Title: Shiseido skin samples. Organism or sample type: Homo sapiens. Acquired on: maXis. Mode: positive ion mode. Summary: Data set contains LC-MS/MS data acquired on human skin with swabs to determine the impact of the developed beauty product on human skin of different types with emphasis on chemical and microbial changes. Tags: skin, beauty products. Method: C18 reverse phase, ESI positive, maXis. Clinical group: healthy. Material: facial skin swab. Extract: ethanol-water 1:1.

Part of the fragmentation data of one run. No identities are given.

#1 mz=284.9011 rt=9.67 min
86.065:8 217.881:71 240.915:36 243.889:45 244.875:26 256.889:21 279.906:100

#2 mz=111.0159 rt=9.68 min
106.016:100

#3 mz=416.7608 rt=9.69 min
80.946:100 179.079:46 208.870:8 249.111:20 301.173:30 312.826:22 349.283:7 415.233:28

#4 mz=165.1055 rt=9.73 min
138.101:25 139.083:31 165.107:100

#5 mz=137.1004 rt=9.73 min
136.076:49 137.051:26 137.076:36 137.107:100

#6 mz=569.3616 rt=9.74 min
164.921:100 166.913:69 166.996:6 176.062:48 200.896:48 202.900:86 205.156:21 208.905:40 236.921:39 294.859:47 299.893:17 311.060:30 393.044:19 401.982:6 405.985:37 442.855:9 446.067:23 452.748:27 457.255:45 459.686:20 505.010:46 527.995:30 540.519:9 547.037:23 566.578:26 567.030:32

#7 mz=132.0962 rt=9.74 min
100.010:100

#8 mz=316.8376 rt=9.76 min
80.952:17 147.052:20 176.977:20 315.176:100

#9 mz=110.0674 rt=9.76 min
109.077:51 109.977:10 110.072:100

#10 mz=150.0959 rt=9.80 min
82.944:86 133.071:100

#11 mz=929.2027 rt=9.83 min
137.874:64 154.922:42 223.064:35 226.049:40 227.019:49 232.922:61 239.105:56 264.842:42 266.997:72 268.981:44 300.077:34 302.067:43 323.008:51 355.071:100 357.045:48 358.033:46 359.047:42 359.115:44 360.035:75 371.113:91 372.091:40 374.158:42 429.084:35 430.074:56 433.076:69 449.093:36 483.801:64 533.019:50 540.785:43 549.518:40 583.120:35 653.688:39 764.857:39 777.393:39 922.014:39 926.271:68

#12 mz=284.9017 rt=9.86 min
90.977:100 158.963:74 212.109:75 216.922:71 222.904:81 240.911:80 282.951:89 283.156:53 283.256:69
